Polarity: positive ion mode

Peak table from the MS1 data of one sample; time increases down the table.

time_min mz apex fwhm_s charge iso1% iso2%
5.10 239.966 1.1e4 59 - - -
5.11 215.158 2.2e4 3 1 13 -
5.11 491.228 1.7e4 2 1 24 49
5.11 537.204 1.0e4 3 1 24 9
5.11 535.205 9.3e3 3 1 24 -
5.11 318.106 7.2e3 3 1 17 48
5.11 244.261 4.6e3 3 - - -
5.12 126.989 4.6e3 95 - - -
5.13 401.219 1.2e4 3 1 25 -
5.13 257.979 4.8e3 4 - - -
5.15 254.249 9.9e3 3 - - -
5.16 254.246 8.7e3 3 - - -
5.16 350.987 4.0e3 4 - - -
5.17 214.252 1.0e4 3 - - -
5.17 348.989 4.3e3 4 - - -
5.17 348.212 4.0e3 4 - - -
5.19 219.896 3.9e3 10 - - -
5.19 419.240 3.8e3 3 1 24 -
5.20 110.008 1.2e4 124 - - -
5.20 256.299 5.6e3 3 - - -
5.22 239.966 1.1e4 2 - - -
5.23 228.270 4.0e3 3 - - -
5.23 344.280 9.1e3 3 - - -
5.26 134.117 8.4e3 124 - - -
5.26 90.507 5.1e3 10 - - -
5.27 239.966 1.1e4 24 - - -
5.27 169.045 5.3e3 74 - - -
5.27 238.216 4.2e3 4 - - -
5.30 282.907 4.8e3 10 - - -
5.31 90.526 4.7e3 3 - - -
5.31 219.896 3.9e3 6 - - -
5.33 174.127 1.3e4 3 1 14 -
5.33 280.263 2.1e4 3 1 18 -
5.33 209.190 4.3e3 5 1 20 -
5.34 369.310 5.1e3 2 1 26 -
5.35 324.235 1.0e4 3 1 21 -
5.36 401.220 6.2e3 3 1 24 -
5.39 282.907 4.9e3 8 - - -
5.41 415.211 6.7e3 4 - - -
5.41 514.315 3.9e3 4 1 32 -
5.42 437.193 1.8e4 4 1 21 -
5.42 453.165 6.5e3 3 1 24 12
5.42 256.954 3.8e3 25 - - -
5.44 346.199 4.0e4 3 1 15 2
5.44 429.368 3.4e4 3 1 21 4
5.44 362.172 4.2e3 4 - - -
5.45 238.112 2.5e4 3 2 23 -
5.45 325.138 1.3e4 3 1 16 -
5.45 307.128 1.1e4 3 1 17 -
5.45 159.076 1.1e4 3 - - -
5.45 521.216 6.0e3 3 1 36 -
5.45 459.465 4.7e4 3 1 3 -
5.45 238.109 2.3e4 4 2 25 -
5.45 482.322 7.3e3 3 1 28 -
5.49 337.235 4.0e3 4 - - -
5.49 395.325 4.6e3 3 1 32 -
5.49 627.533 4.2e3 99 - - -
5.50 293.209 8.8e3 5 1 18 -
5.50 370.294 6.2e3 3 - - -
5.50 282.903 4.4e3 2 - - -
5.50 468.309 9.3e3 4 1 21 -
5.51 302.305 4.1e4 3 1 18 -
5.51 457.231 5.3e3 3 - - -
5.51 218.913 3.7e4 3 - - -
5.51 215.923 3.3e4 1 - - -
5.51 345.884 8.8e3 2 - - -
5.51 231.907 6.4e3 50 - - -
5.51 151.035 6.3e3 118 - - -
5.51 458.862 5.7e3 2 - - -
5.51 168.029 3.9e3 2 - - -
5.51 100.113 3.8e3 1 - - -
5.52 539.208 1.2e4 4 1 24 -
5.54 318.301 2.4e4 3 1 19 -
5.54 531.270 5.2e3 3 - - -
5.54 257.975 4.5e3 28 - - -
5.55 258.278 4.6e3 3 - - -
5.57 288.200 2.9e4 3 1 15 -
5.57 112.978 1.3e4 124 - - -
5.60 455.383 1.3e4 3 1 23 -
5.60 426.259 6.9e3 3 1 22 -
5.61 382.315 9.6e3 3 1 22 -
5.62 321.132 2.3e4 4 1 17 -
5.62 175.132 5.9e3 4 - - -
5.62 104.106 2.2e4 4 - - -
5.62 253.633 1.6e4 4 2 27 -
5.62 149.060 1.6e4 3 1 11 -
5.62 353.078 8.3e3 4 1 16 10
5.62 490.288 7.9e3 4 1 24 -
5.62 552.258 6.5e3 3 1 33 -
5.62 264.268 3.9e3 3 - - -
5.64 282.903 4.6e3 3 - - -
5.65 282.907 4.6e3 13 - - -
5.65 396.310 4.1e3 3 1 31 -
5.65 169.046 4.7e3 48 - - -
5.66 452.274 5.3e3 3 1 25 -
5.66 311.258 4.0e3 4 - - -
5.66 518.323 5.3e3 3 1 24 -
5.68 494.322 2.3e4 4 1 23 4
5.68 350.253 5.3e3 5 1 30 -
5.69 266.641 6.2e3 4 - - -
5.70 228.267 2.7e4 4 1 14 -
5.70 256.954 3.9e3 7 - - -
5.71 228.270 2.8e4 3 1 14 -
5.73 300.289 2.5e4 3 1 19 -
5.73 266.284 2.4e4 3 1 17 -
5.73 322.270 1.1e4 3 1 16 -
5.73 264.268 4.6e3 3 - - -
5.74 252.269 5.4e3 3 1 20 -
5.74 267.286 4.1e3 4 - - -
5.74 289.139 3.9e4 4 1 14 -
5.74 149.059 6.0e3 4 - - -
5.76 358.168 4.5e3 4 - - -
5.77 474.258 7.8e3 3 - - -
5.77 410.264 6.8e3 4 1 19 -
5.78 490.223 8.9e3 3 1 20 -
5.78 245.615 8.1e3 4 - - -
5.78 447.180 7.5e3 4 1 22 -
5.78 311.258 5.9e3 3 1 20 -
5.78 410.269 5.7e3 3 1 23 -
5.78 434.266 5.2e3 3 1 28 -
5.79 416.338 1.5e4 3 1 20 -
5.80 266.641 4.6e4 2 2 25 -
5.80 104.106 5.2e4 4 1 5 -
5.80 516.306 2.6e4 3 1 22 -
5.80 578.276 1.6e4 4 1 27 6
5.80 494.553 1.1e4 2 - - -
5.80 308.615 8.0e3 4 2 34 -
5.80 242.282 7.9e3 4 1 16 -
5.80 374.319 7.8e3 4 - - -
5.80 275.644 3.8e3 5 - - -
5.81 595.267 4.8e3 4 - - -
5.81 258.650 3.8e3 4 1 20 -
5.83 255.193 2.3e4 3 1 13 -
5.83 258.278 1.0e4 3 - - -
5.83 482.324 4.8e3 4 1 27 -
5.84 304.299 2.9e4 3 1 21 2
5.84 277.236 7.6e3 3 - - -
5.85 343.245 2.8e4 3 1 15 -
5.85 321.261 1.6e4 3 - - -
5.86 325.197 4.5e3 4 1 17 -
5.86 302.213 4.4e3 2 - - -
5.86 511.156 1.4e4 4 1 23 5
5.86 527.131 8.9e3 4 1 25 12
5.86 282.907 4.3e3 5 - - -
5.87 256.299 4.6e3 4 - - -
5.88 215.092 4.7e3 78 - - -
5.88 478.292 1.1e4 4 1 23 -
5.88 302.305 9.8e3 3 1 18 -
5.90 415.353 1.8e4 3 1 24 4
5.90 502.292 1.2e4 3 - - -
5.91 520.340 5.2e4 3 1 23 4
5.91 279.647 1.1e4 3 2 31 -
5.91 542.321 5.5e3 3 1 25 -
5.93 544.336 1.3e4 4 1 32 8
5.93 291.196 4.3e3 3 - - -
5.94 282.903 4.6e3 6 - - -
5.95 442.355 6.1e3 4 1 24 -
5.95 442.349 5.7e3 3 1 26 -
5.95 185.115 4.3e3 87 - - -
5.96 482.324 4.8e4 3 1 20 -
5.96 483.324 9.7e3 3 - - -
5.97 526.293 1.0e4 3 1 25 -
5.97 579.291 4.1e3 4 1 34 -
5.97 158.027 2.1e4 136 - - -
5.98 398.325 4.0e4 4 1 20 6
5.98 603.292 1.6e4 4 - - -
5.98 504.304 5.0e3 5 1 21 -
5.98 361.274 4.8e3 5 - - -
5.99 568.339 1.8e4 3 1 31 -
5.99 659.248 9.7e3 4 1 28 -
5.99 643.282 7.3e3 3 1 35 -
5.99 302.213 5.5e3 4 1 20 -
5.99 516.239 1.4e4 3 1 19 -
5.99 500.276 1.4e4 3 1 25 -
5.99 258.623 1.1e4 4 - - -
5.99 337.271 1.0e4 4 1 23 -
5.99 460.281 6.9e3 3 1 28 -
5.99 479.186 5.3e3 4 1 30 -
5.99 303.649 4.7e3 4 2 33 -
5.99 524.276 3.8e3 4 - - -
6.00 502.293 4.5e4 3 1 22 -
6.00 473.198 1.5e4 3 1 21 -
6.00 500.272 1.3e4 3 1 26 -
6.00 455.185 4.1e3 5 1 25 -
6.00 497.197 4.0e3 4 - - -
6.01 330.125 5.8e3 6 - - -
6.01 215.923 3.2e4 2 - - -
6.01 298.045 2.8e4 2 - - -
6.01 188.920 1.1e4 2 - - -
6.01 101.951 8.2e3 2 - - -
6.02 566.321 1.5e4 3 1 24 -
6.02 271.660 9.3e3 3 - - -
6.02 558.292 5.2e3 3 1 21 -
6.02 520.572 3.3e4 3 1 4 -
6.02 604.293 3.1e4 4 1 28 7
6.02 291.646 2.0e4 4 2 30 -
6.02 321.624 1.4e4 4 2 32 -
6.02 457.399 1.4e4 4 1 27 -
6.02 621.283 9.4e3 3 1 22 -
6.02 539.312 4.8e3 3 2 68 -
6.02 483.249 3.9e3 3 - - -
6.02 588.313 3.9e3 4 1 41 -
6.03 459.355 1.7e4 3 - - -
6.03 628.295 5.2e3 3 1 41 -
6.03 313.636 5.2e3 3 - - -
6.05 436.282 1.7e4 4 1 21 -
6.06 218.151 4.0e3 14 - - -
6.10 81.521 1.8e4 165 - - -
6.10 466.293 1.4e4 3 1 20 -
6.11 255.945 1.5e4 20 - - -
6.11 330.336 1.4e4 3 1 19 -
6.11 272.933 8.6e3 16 - - -
6.12 448.342 2.3e4 3 1 27 -
6.12 573.172 6.3e3 3 1 30 -
6.12 386.325 4.9e3 3 1 30 -
6.12 235.169 1.3e4 3 1 18 -
6.13 369.350 8.1e3 68 - - -
6.13 508.341 3.6e4 3 1 23 4
6.13 61.008 5.5e3 129 - - -
6.14 273.646 6.4e3 3 2 34 -
6.14 313.274 3.6e4 3 1 17 2
6.14 365.135 6.9e3 3 1 20 -
6.14 530.321 3.9e3 4 1 27 -
6.15 454.292 4.7e4 3 1 19 3
6.15 476.275 6.9e3 3 1 31 -
6.15 298.348 1.8e4 3 1 22 -
6.15 246.623 8.4e3 4 2 24 -
6.15 455.295 8.0e3 4 1 15 -
6.15 492.240 5.9e3 4 1 26 -
6.15 376.329 4.7e3 3 - - -
6.16 570.353 7.4e3 3 1 28 -
6.16 286.310 1.4e4 3 1 17 -
6.17 462.298 3.4e4 3 1 21 -
6.17 279.233 1.7e4 4 - - -
6.17 309.623 1.2e4 4 2 32 -
6.17 240.099 5.3e3 4 1 13 -
6.17 603.295 4.4e3 3 - - -
6.17 496.567 2.8e4 3 - - -
6.17 580.292 2.8e4 3 1 25 -
6.17 184.074 1.2e4 2 - - -
6.17 597.281 8.0e3 3 1 30 -
6.17 268.301 7.0e3 3 - - -
6.17 340.321 6.9e3 4 1 24 -
6.17 534.295 5.1e3 3 1 28 -
6.17 301.634 4.2e3 3 2 47 -
6.17 515.312 3.9e3 3 2 58 -
6.18 564.314 4.0e3 4 1 30 -
6.21 426.348 4.3e3 3 1 34 -
6.22 282.903 3.9e3 7 - - -
6.23 184.003 9.3e3 5 - - -
6.23 217.104 3.9e3 8 - - -
6.24 303.231 1.3e4 3 1 17 -
6.24 504.307 9.5e3 3 1 26 -
6.24 239.966 9.4e3 6 - - -
6.24 332.332 8.4e3 3 1 27 -
6.24 282.907 4.7e3 3 - - -
6.25 796.541 1.4e4 3 1 43 10
6.26 292.655 7.2e3 3 2 31 -
6.26 546.354 3.8e4 3 1 26 -
6.27 757.467 9.6e3 4 1 36 -
6.27 291.254 3.5e4 3 1 16 -
6.27 336.308 1.4e4 3 1 19 -
6.27 568.337 9.3e3 2 1 29 -
6.27 151.096 8.9e3 3 - - -
6.27 329.210 7.2e3 3 1 17 -
6.27 555.233 6.0e3 2 1 21 -
6.27 510.212 5.6e3 3 1 24 46
6.27 380.334 4.3e3 3 1 26 -
6.28 357.260 5.2e4 3 1 17 -
6.28 335.278 4.0e4 3 - - -
6.28 449.198 3.6e4 3 1 15 -
6.28 538.248 1.5e4 3 1 29 -
6.28 255.631 1.4e4 3 - - -
6.28 490.224 1.1e4 3 1 20 -
6.28 316.230 6.5e3 4 1 21 -
6.28 288.600 5.8e3 3 - - -
6.28 560.226 5.0e3 2 - - -
6.28 265.596 4.4e3 3 - - -
6.28 375.207 4.1e3 2 - - -
6.28 713.444 2.1e4 4 1 32 8
6.28 473.267 1.5e4 3 2 44 -
6.28 454.678 1.2e4 2 - - -
6.28 433.231 7.3e3 3 1 25 -
6.28 945.520 6.9e3 3 1 44 -
6.28 472.214 5.8e3 4 - - -
6.29 282.277 7.8e3 3 - - -
6.29 433.236 6.9e3 3 1 26 -
6.29 259.147 5.6e3 4 - - -
6.29 390.338 3.9e3 3 - - -
6.29 513.262 1.4e4 3 2 43 -
6.29 505.276 5.4e3 2 2 56 -
6.29 604.300 5.3e3 4 - - -
6.30 987.568 1.9e4 2 1 42 -
6.30 486.298 9.1e3 3 2 69 -
6.30 647.436 6.1e3 5 1 39 -
6.30 472.769 3.8e3 3 - - -
6.31 669.418 4.0e4 3 1 26 6
6.31 310.126 1.4e4 5 2 35 -
6.31 177.957 9.5e3 5 - - -
6.31 482.735 5.4e3 3 2 47 -
6.31 557.288 4.9e3 3 - - -
6.31 752.941 4.8e3 3 - - -
6.31 685.391 4.7e3 4 1 34 -
6.31 991.667 5.3e4 2 1 46 13
6.31 497.963 4.9e4 3 - - -
6.31 597.282 3.7e4 4 1 29 -
6.31 762.978 3.1e4 3 2 81 -
6.31 518.732 2.1e4 3 - - -
6.31 496.973 1.7e4 2 - - -
6.31 599.439 1.5e4 2 1 27 -
6.31 498.091 1.3e4 3 - - -
6.31 524.297 1.2e4 3 1 40 -
6.31 356.527 1.1e4 3 3 56 -
6.31 797.476 8.3e3 3 2 86 -
6.31 586.306 7.6e3 4 - - -
6.31 267.943 7.2e3 3 - - -
6.31 805.465 7.0e3 3 2 76 -
6.31 318.118 7.0e3 4 - - -
6.31 754.988 6.3e3 3 2 87 -
6.31 258.643 6.1e3 4 - - -
6.31 534.789 5.6e3 3 1 36 -
6.31 997.673 5.5e3 3 1 47 -
6.31 297.148 5.3e3 4 - - -
6.31 557.293 4.5e3 3 - - -
6.32 625.393 5.3e4 4 1 28 5
6.32 507.319 3.2e4 3 2 56 -
6.32 526.301 2.4e4 3 2 60 -
6.32 564.314 1.9e4 4 1 29 -
6.32 502.347 1.8e4 3 - - -
6.32 280.170 1.5e4 4 - - -
6.32 765.978 1.5e4 3 2 95 -
6.32 450.357 1.1e4 3 1 32 -
6.32 289.177 1.1e4 5 2 43 -
6.32 269.647 9.0e3 4 - - -
6.32 603.410 8.0e3 4 - - -
6.32 302.136 6.3e3 5 2 60 -
6.32 595.261 6.0e3 5 1 29 -
6.32 565.784 5.9e3 4 - - -
6.32 502.008 5.9e3 2 - - -
6.32 342.334 5.9e3 4 1 19 -
6.32 277.665 5.8e3 5 2 38 -
6.32 641.364 5.6e3 4 1 55 -
6.32 619.263 4.7e3 3 - - -
6.32 522.796 3.8e3 3 - - -
6.32 276.654 5.2e4 4 2 26 -
6.32 184.073 1.8e4 4 - - -
6.32 557.798 8.9e3 3 2 46 -
6.32 318.616 7.8e3 5 - - -
6.32 374.189 6.7e3 4 2 38 -
6.32 620.690 6.4e3 3 - - -
6.32 664.246 4.3e3 5 - - -
6.33 309.625 4.9e4 5 1 10 -
6.33 366.336 1.6e4 3 1 23 -
6.33 602.274 8.1e3 4 - - -
6.33 603.298 2.4e4 5 - - -
6.33 301.634 1.6e4 4 1 25 -
6.33 259.634 1.2e4 2 - - -
6.33 665.257 4.9e3 5 - - -
6.33 240.102 4.1e3 3 - - -
6.34 528.320 1.4e4 3 2 48 -
6.34 618.246 5.8e3 4 - - -
6.34 559.382 1.3e4 4 - - -
6.34 576.655 1.1e4 3 - - -
6.35 522.589 4.5e3 2 - - -
6.35 365.135 4.3e4 4 1 19 -
6.35 280.657 3.4e4 4 2 29 -
6.35 606.308 9.1e3 3 - - -
6.36 532.621 1.2e4 3 - - -
6.36 279.092 8.5e3 23 - - -
6.36 553.314 8.0e3 4 - - -
6.36 560.412 6.4e3 3 1 31 -
6.36 515.359 1.8e4 2 - - -
6.36 399.249 1.4e4 3 - - -
6.36 516.385 9.0e3 3 1 24 -
6.36 337.275 5.2e3 5 1 23 -
6.37 471.331 2.6e4 4 - - -
6.37 509.288 7.5e3 4 1 31 -
6.37 488.583 6.6e3 3 - - -
6.37 337.270 4.5e3 5 - - -
6.37 437.198 4.1e3 6 - - -
6.37 421.233 3.8e4 3 1 17 -
6.37 402.354 2.1e4 4 1 19 -
6.38 472.359 1.4e4 4 - - -
6.38 184.002 7.5e3 4 - - -
6.38 465.261 6.2e3 4 1 24 -
6.38 435.309 5.7e3 3 2 51 -
6.38 315.180 4.5e3 5 - - -
6.38 427.305 3.5e4 4 - - -
6.38 383.278 2.5e4 5 - - -
6.38 239.966 7.9e3 3 - - -
6.38 405.468 4.7e3 3 - - -
6.39 400.546 2.4e4 3 1 5 -
6.39 317.210 1.5e4 3 1 19 -
6.39 428.334 1.1e4 4 1 24 -
6.39 271.154 9.5e3 4 - - -
6.39 356.279 5.4e3 5 - - -
6.39 384.305 5.6e3 3 - - -
6.40 408.293 4.7e3 3 1 28 -
6.40 327.250 4.2e3 5 - - -
6.41 422.324 1.4e4 3 1 22 -
